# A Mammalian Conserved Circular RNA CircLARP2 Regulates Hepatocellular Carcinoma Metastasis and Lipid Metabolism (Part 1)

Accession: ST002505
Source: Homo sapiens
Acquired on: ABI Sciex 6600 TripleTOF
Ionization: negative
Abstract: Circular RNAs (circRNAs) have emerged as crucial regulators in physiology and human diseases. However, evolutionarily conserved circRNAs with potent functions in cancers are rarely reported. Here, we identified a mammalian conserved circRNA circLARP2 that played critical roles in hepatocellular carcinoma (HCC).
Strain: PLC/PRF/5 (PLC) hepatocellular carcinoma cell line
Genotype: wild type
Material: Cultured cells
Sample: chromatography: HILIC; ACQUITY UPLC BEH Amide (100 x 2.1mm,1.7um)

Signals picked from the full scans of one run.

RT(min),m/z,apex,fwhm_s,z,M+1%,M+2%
5.31,447.024,1.0e3,6,-,-,-
5.31,1070.002,8.8e2,3,-,-,-
5.31,483.003,8.8e2,4,-,-,-
5.32,1018.997,2.1e3,18,-,-,-
5.32,650.017,1.9e3,13,-,-,-
5.32,1100.993,1.8e3,9,-,-,-
5.32,526.972,1.7e3,4,-,-,-
5.32,1138.033,1.7e3,15,-,-,-
5.32,362.977,1.4e3,6,-,-,-
5.32,526.086,1.2e3,12,-,-,-
5.32,815.006,1.2e3,12,-,-,-
5.32,565.012,1.1e3,6,-,-,-
5.32,780.014,1.1e3,6,-,-,-
5.32,1096.497,1.1e3,4,-,-,-
5.32,1091.958,8.9e2,5,-,-,-
5.33,619.016,4.4e3,3,-,-,-
5.33,895.013,4.2e3,11,1,29,-
5.33,932.024,3.7e3,7,2,69,-
5.33,448.057,3.0e3,8,-,-,-
5.33,1167.089,2.4e3,5,-,-,-
5.33,936.995,2.4e3,16,-,-,-
5.33,1151.004,2.2e3,6,-,-,-
5.33,809.014,1.8e3,13,-,-,-
5.33,865.021,1.4e3,7,-,-,-
5.33,958.973,1.1e3,8,-,-,-
5.33,1190.000,1.1e3,6,-,-,-
5.33,838.031,1.1e3,4,-,-,-
5.33,1009.002,1.1e3,5,-,-,-
5.33,1108.035,8.9e2,3,-,-,-
5.33,1040.993,8.9e2,4,-,-,-
5.33,768.021,8.9e2,6,-,-,-
5.33,891.501,8.8e2,6,-,-,-
5.34,636.038,5.2e3,4,-,-,-
5.34,850.016,4.9e3,3,-,-,-
5.34,1096.541,4.4e3,5,-,-,-
5.34,1085.050,2.6e3,2,-,-,-
5.34,346.018,2.6e3,5,-,-,-
5.34,1173.986,2.5e3,10,-,-,-
5.34,468.567,1.4e3,8,-,-,-
5.34,772.978,1.4e3,4,-,-,-
5.34,526.987,1.4e3,13,-,-,-
5.34,1129.064,1.1e3,7,-,-,-
5.34,891.534,1.1e3,6,-,-,-
5.34,1029.031,1.1e3,6,-,-,-
5.34,1179.031,8.9e2,7,-,-,-
5.35,1096.526,2.2e3,6,-,-,-
5.35,701.014,2.2e3,7,-,-,-
5.35,1014.537,2.2e3,4,-,-,-
5.35,510.030,1.9e3,10,-,-,-
5.35,1058.992,1.7e3,4,-,-,-
5.35,209.007,1.3e3,6,-,-,-
5.35,512.063,1.0e3,4,-,-,-
5.35,694.043,1.0e3,9,-,-,-
5.35,482.995,1.0e3,6,-,-,-
5.35,468.549,8.9e2,4,-,-,-
5.36,823.014,3.3e3,7,-,-,-
5.36,612.056,2.0e3,5,-,-,-
5.36,651.023,1.7e3,7,-,-,-
5.36,814.025,1.7e3,8,1,56,-
5.36,490.025,1.6e3,4,-,-,-
5.36,1082.976,1.6e3,12,1,47,-
5.36,184.058,1.6e3,3,-,-,-
5.36,654.031,1.4e3,4,-,-,-
5.36,772.091,1.3e3,13,-,-,-
5.36,897.015,1.1e3,7,-,-,-
5.36,550.290,1.0e3,4,-,-,-
5.36,144.022,1.0e3,5,-,-,-
5.36,374.003,1.0e3,8,-,-,-
5.36,308.376,9.5e2,3,-,-,-
5.37,973.537,1.7e3,6,-,-,-
5.37,400.999,1.4e3,8,-,-,-
5.37,386.807,1.2e3,4,-,-,-
5.37,572.027,1.1e3,3,-,-,-
5.37,736.042,1.1e3,4,-,-,-
5.37,592.041,1.0e3,6,-,-,-
5.37,858.049,9.5e2,5,-,-,-
5.37,1101.991,9.5e2,6,-,-,-
5.37,1019.994,9.5e2,6,-,-,-
5.37,776.077,9.5e2,8,-,-,-
5.37,511.022,9.5e2,6,-,-,-
5.39,591.026,4.7e3,16,-,-,-
5.39,631.044,4.0e3,3,-,-,-
5.39,1091.977,2.8e3,6,-,-,-
5.39,732.022,2.2e3,7,-,-,-
5.39,673.023,2.1e3,6,-,-,-
5.39,988.011,1.8e3,7,-,-,-
5.39,1178.011,1.6e3,4,-,-,-
5.39,733.008,1.5e3,9,-,-,-
5.39,284.052,1.4e3,4,-,-,-
5.39,608.094,1.2e3,15,-,-,-
5.39,360.065,1.2e3,7,-,-,-
5.39,1119.973,1.1e3,4,-,-,-
5.39,1190.500,9.4e2,4,-,-,-
5.39,896.984,9.4e2,4,-,-,-
5.40,1069.026,3.0e3,6,-,-,-
5.40,493.994,2.4e3,11,-,-,-
5.40,545.026,2.0e3,4,-,-,-
5.40,1160.998,1.7e3,6,-,-,-
5.40,1009.967,1.5e3,6,-,-,-
5.40,1119.994,1.3e3,6,-,-,-
5.40,1001.989,8.5e2,7,-,-,-
5.41,1172.977,6.0e3,8,-,-,-
5.41,862.007,4.1e3,5,-,-,-
5.41,299.006,2.5e3,16,-,-,-
5.41,1096.044,2.5e3,5,-,-,-
5.41,780.000,2.5e3,7,-,-,-
5.41,1108.014,2.3e3,4,-,-,-
5.41,918.983,2.3e3,8,-,-,-
5.41,944.020,2.2e3,6,-,-,-
5.41,650.008,2.1e3,4,-,-,-
5.41,1078.988,2.0e3,3,-,-,-
5.41,1137.028,1.6e3,4,-,-,-
5.41,973.526,1.4e3,2,-,-,-
5.41,697.989,1.4e3,12,-,-,-
5.41,690.989,1.2e3,6,-,-,-
5.41,996.991,1.1e3,6,-,-,-
5.41,1149.516,1.0e3,4,-,-,-
5.41,347.019,1.0e3,6,-,-,-
5.41,594.076,9.6e2,5,-,-,-
5.41,1190.016,9.2e2,6,-,-,-
5.41,837.992,8.8e2,7,-,-,-
5.42,402.995,4.2e3,4,-,-,-
5.42,346.023,3.3e3,4,-,-,-
5.42,362.982,2.4e3,10,-,-,-
5.42,366.054,2.2e3,11,-,-,-
5.42,701.025,1.9e3,6,-,-,-
5.42,1026.008,1.9e3,10,1,34,-
5.42,264.019,1.4e3,5,-,-,-
5.42,181.070,1.3e3,4,-,-,-
5.42,688.075,1.2e3,3,-,-,-
5.42,280.978,1.1e3,10,-,-,-
5.42,997.005,1.0e3,7,-,-,-
5.42,966.950,9.5e2,6,-,-,-
5.42,1092.984,9.3e2,6,-,-,-
5.43,403.001,4.2e3,5,-,-,-
5.43,860.981,2.2e3,4,-,-,-
5.43,184.062,1.8e3,6,-,-,-
5.43,750.988,1.7e3,6,-,-,-
5.43,862.522,1.6e3,5,-,-,-
5.43,732.009,1.6e3,11,-,-,-
5.43,430.064,1.3e3,5,-,-,-
5.43,319.003,1.2e3,5,-,-,-
5.43,772.102,1.2e3,5,-,-,-
5.43,1037.997,1.0e3,6,-,-,-
5.43,874.481,9.4e2,3,-,-,-
5.44,1008.973,5.8e3,8,-,-,-
5.44,926.975,5.0e3,11,-,-,-
5.44,844.964,3.1e3,6,1,24,-
5.44,696.987,2.4e3,10,-,-,-
5.44,1173.959,2.3e3,8,1,28,-
5.44,381.012,2.2e3,9,-,-,-
5.44,1000.982,2.0e3,9,-,-,-
5.44,262.067,1.9e3,12,-,-,-
5.44,832.985,1.8e3,5,-,-,-
5.44,927.966,1.7e3,6,-,-,-
5.44,779.976,1.6e3,7,-,-,-
5.44,885.960,1.3e3,4,-,-,-
5.44,955.989,1.3e3,4,-,-,-
5.44,914.978,1.2e3,4,-,-,-
5.44,608.997,1.2e3,5,-,-,-
5.44,1164.993,9.9e2,9,-,-,-
5.44,956.005,9.8e2,6,-,-,-
5.44,1024.944,9.0e2,8,-,-,-
5.44,755.963,9.0e2,5,-,-,-
5.44,919.984,8.5e2,7,-,-,-
5.45,657.994,4.1e3,5,-,-,-
5.45,754.976,2.9e3,8,-,-,-
5.45,836.979,2.7e3,10,-,-,-
5.45,284.047,1.6e3,8,-,-,-
5.45,942.992,1.4e3,9,-,-,-
5.45,1049.975,1.3e3,3,-,-,-
5.45,1037.970,1.2e3,6,-,-,-
5.45,1106.936,9.4e2,7,-,-,-
5.45,814.985,9.1e2,10,-,-,-
5.45,1131.973,9.1e2,4,-,-,-
5.45,1092.956,8.5e2,8,-,-,-
5.46,181.009,6.1e3,11,-,-,-
5.46,373.011,3.0e3,10,-,-,-
5.46,778.993,2.9e3,8,-,-,-
5.46,219.098,1.4e3,5,-,-,-
5.46,636.041,1.4e3,5,-,-,-
5.46,524.991,1.3e3,5,-,-,-
5.46,750.973,1.3e3,4,-,-,-
5.46,390.035,1.1e3,5,-,-,-
5.46,1032.929,1.1e3,5,-,-,-
5.46,668.985,1.0e3,5,-,-,-
5.46,709.994,9.8e2,8,-,-,-
5.46,483.005,9.0e2,7,-,-,-
5.46,486.008,8.7e2,8,-,-,-
5.47,411.988,3.6e3,10,-,-,-
5.47,672.964,2.5e3,8,-,-,-
5.47,184.058,2.1e3,5,-,-,-
5.47,209.004,1.8e3,6,-,-,-
5.47,530.065,1.8e3,6,-,-,-
5.47,590.971,1.7e3,5,-,-,-
5.47,450.977,1.6e3,5,-,-,-
5.47,156.993,1.4e3,5,-,-,-
5.47,1196.953,1.3e3,7,-,-,-
5.47,568.006,1.2e3,3,-,-,-
5.47,116.070,1.2e3,4,-,-,-
